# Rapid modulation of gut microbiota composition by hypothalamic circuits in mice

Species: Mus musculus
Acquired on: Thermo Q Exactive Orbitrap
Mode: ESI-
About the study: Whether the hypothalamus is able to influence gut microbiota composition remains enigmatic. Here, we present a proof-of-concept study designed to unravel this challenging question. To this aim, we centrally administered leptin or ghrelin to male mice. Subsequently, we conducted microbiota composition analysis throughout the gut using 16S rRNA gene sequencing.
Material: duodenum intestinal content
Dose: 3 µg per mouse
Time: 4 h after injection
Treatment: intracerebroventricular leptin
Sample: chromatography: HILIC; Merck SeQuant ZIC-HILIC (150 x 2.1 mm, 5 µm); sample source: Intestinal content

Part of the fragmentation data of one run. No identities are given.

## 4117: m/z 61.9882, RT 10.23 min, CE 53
{61.9883, 100}

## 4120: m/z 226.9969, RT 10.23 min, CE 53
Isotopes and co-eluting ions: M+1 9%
{59.9221, 35};{71.0140, 100};{98.0978, 53};{99.0096, 78};{112.9893, 74};{134.9909, 39};{142.0513, 41}

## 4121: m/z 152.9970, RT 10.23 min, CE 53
{60.0724, 2};{60.0786, 2};{78.9595, 100};{91.9909, 13};{96.9710, 3};{152.9968, 19}

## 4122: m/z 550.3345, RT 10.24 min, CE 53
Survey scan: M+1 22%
{55.0025, 31};{82.1013, 33};{88.0414, 62};{91.9915, 85};{108.0585, 36};{112.8847, 34};{166.9171, 38};{178.8397, 39};{278.8660, 31};{393.9554, 43};{550.3343, 100}

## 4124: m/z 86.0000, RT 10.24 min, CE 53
{52.7441, 10};{53.0427, 11};{86.0003, 100}

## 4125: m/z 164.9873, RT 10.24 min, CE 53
{73.9480, 15};{91.9937, 18};{101.0256, 100};{101.1112, 18};{130.1205, 18};{161.8903, 17}

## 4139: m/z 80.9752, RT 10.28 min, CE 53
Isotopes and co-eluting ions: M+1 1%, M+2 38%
{55.9024, 88};{62.8831, 99};{75.2822, 100}

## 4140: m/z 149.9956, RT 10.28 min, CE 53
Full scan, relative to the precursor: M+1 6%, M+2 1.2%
{51.0273, 45};{51.1931, 42};{51.9992, 43};{62.4071, 46};{70.6054, 49};{91.9908, 100}

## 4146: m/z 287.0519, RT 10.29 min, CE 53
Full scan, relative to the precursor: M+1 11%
{56.9334, 8};{61.0685, 11};{91.9925, 17};{109.9577, 10};{111.0213, 100};{142.1767, 11}

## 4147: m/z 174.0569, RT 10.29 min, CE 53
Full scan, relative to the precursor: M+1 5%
{51.9402, 16};{85.8773, 20};{91.9925, 23};{131.0389, 41};{144.0464, 100};{174.0576, 38}

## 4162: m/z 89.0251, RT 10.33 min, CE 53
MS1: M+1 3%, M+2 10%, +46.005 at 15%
{62.4062, 2};{69.8086, 2};{71.0141, 2};{84.7896, 2};{87.0093, 2};{89.0251, 100}

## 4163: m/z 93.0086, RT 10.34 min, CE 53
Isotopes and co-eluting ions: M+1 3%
{64.0069, 45};{65.0143, 70};{91.0661, 33};{93.0101, 100}

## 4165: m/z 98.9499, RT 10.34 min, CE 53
{62.9921, 2};{82.9546, 16};{91.9900, 4};{98.9502, 100}

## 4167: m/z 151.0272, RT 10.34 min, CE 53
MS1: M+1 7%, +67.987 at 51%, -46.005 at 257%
{56.9606, 15};{56.9699, 18};{57.0529, 15};{72.0369, 18};{91.9928, 32};{108.0217, 56};{151.0277, 100}

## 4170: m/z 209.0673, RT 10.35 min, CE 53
{55.9845, 45};{74.0806, 45};{91.9917, 100};{143.0004, 54}

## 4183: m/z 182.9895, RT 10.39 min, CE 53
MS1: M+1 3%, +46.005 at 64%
{68.9958, 100};{112.9871, 25}

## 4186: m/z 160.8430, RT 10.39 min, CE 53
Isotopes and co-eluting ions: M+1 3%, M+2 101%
{69.6306, 6};{87.2389, 6};{91.9935, 11};{142.0429, 6};{160.8432, 100}

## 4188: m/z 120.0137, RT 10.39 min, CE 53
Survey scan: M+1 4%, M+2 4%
{61.9882, 25};{62.4328, 22};{88.0811, 28};{91.9910, 100};{112.5794, 23}

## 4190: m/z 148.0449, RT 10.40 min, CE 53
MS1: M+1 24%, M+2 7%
{61.8259, 72};{62.9110, 85};{80.1249, 74};{85.6946, 86};{91.9890, 100};{101.8615, 82};{103.5423, 75}

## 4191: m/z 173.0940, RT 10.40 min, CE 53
{67.0637, 10};{76.9706, 24};{91.9906, 21};{112.9899, 12};{126.9723, 12};{129.1050, 17};{143.0000, 13};{154.9232, 12};{154.9488, 100};{173.0951, 28}

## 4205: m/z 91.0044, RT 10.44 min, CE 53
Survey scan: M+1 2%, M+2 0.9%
{67.0778, 72};{77.4781, 100};{77.5801, 82}

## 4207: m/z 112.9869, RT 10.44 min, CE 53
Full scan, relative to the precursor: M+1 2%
{68.9958, 100};{112.9869, 4}

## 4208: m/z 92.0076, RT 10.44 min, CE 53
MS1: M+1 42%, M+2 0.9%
{65.5747, 89};{66.5361, 92};{73.3598, 91};{73.3666, 100};{75.2781, 100};{86.7035, 93};{89.3721, 91}

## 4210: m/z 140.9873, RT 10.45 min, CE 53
{80.5266, 47};{91.9887, 100};{91.9941, 98};{95.2439, 51};{126.2217, 58};{128.8621, 56}

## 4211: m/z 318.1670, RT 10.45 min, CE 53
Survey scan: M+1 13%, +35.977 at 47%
{68.9111, 62};{73.0411, 57};{74.0254, 84};{79.9967, 55};{86.9445, 54};{91.9918, 82};{290.0159, 73};{318.1677, 100}

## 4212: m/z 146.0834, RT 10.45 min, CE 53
{51.0109, 47};{51.8155, 40};{52.2650, 47};{52.2706, 48};{53.5319, 46};{56.8089, 52};{59.0139, 100};{68.4244, 60};{78.3279, 59};{82.1232, 54};{91.9901, 86};{115.2596, 61}

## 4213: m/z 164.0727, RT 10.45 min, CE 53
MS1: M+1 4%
{62.4019, 81};{101.4958, 100};{110.4446, 98};{147.0462, 100};{149.2647, 98}

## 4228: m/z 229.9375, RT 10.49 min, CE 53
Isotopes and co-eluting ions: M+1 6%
{68.9958, 100};{69.9991, 40};{83.0110, 9};{91.9916, 25};{97.9322, 43};{112.9868, 15};{113.9904, 14};{154.0508, 8};{185.9477, 10}

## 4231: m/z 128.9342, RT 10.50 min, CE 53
{84.9437, 100};{85.0301, 24};{85.4495, 17};{91.9917, 25};{95.2565, 17};{96.1662, 17};{106.8269, 20}

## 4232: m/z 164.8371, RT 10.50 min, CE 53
{75.6732, 17};{91.9913, 26};{102.5565, 18};{164.8377, 100}

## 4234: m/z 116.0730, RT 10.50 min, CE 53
{81.6250, 38};{91.9927, 50};{107.9028, 36};{116.0732, 100}

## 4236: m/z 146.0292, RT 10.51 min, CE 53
{57.9778, 76};{59.0139, 100};{83.8659, 78};{91.9907, 90}

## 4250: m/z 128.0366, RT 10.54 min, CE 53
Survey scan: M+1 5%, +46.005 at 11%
{65.9178, 10};{91.9911, 13};{100.0656, 12};{117.8671, 12};{128.0370, 100}

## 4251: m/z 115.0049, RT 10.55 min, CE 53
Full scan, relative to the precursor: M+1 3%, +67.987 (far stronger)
{52.8778, 30};{54.8863, 34};{60.7627, 36};{71.0141, 100};{77.5583, 39};{81.5669, 35};{86.7039, 45};{91.9924, 69}

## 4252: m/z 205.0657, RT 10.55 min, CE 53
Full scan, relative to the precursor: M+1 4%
{54.4948, 79};{62.4523, 74};{62.6394, 73};{69.5525, 70};{71.1729, 71};{79.0015, 69};{99.0578, 100};{141.7851, 76};{156.3528, 87}

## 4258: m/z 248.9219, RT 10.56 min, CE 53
{61.9883, 38};{91.9904, 42};{91.9959, 18};{92.0444, 19};{99.9269, 100};{197.8930, 19}

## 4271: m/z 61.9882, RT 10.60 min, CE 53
{61.9883, 100}

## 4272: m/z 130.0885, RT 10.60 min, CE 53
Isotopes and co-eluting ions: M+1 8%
{61.9883, 22};{88.0410, 9};{91.9924, 8};{106.9059, 7};{111.9211, 8};{112.9611, 7};{130.0889, 100}

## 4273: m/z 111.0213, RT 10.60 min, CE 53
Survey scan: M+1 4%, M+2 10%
{50.3151, 10};{51.3340, 10};{71.7026, 10};{91.9933, 11};{99.7390, 10};{102.1702, 11};{106.8415, 11};{111.0214, 100}

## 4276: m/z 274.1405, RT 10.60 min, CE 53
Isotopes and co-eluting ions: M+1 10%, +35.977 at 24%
{53.9260, 42};{73.0412, 45};{73.9400, 49};{91.9916, 100};{143.1205, 62};{156.0440, 54};{176.8221, 51}
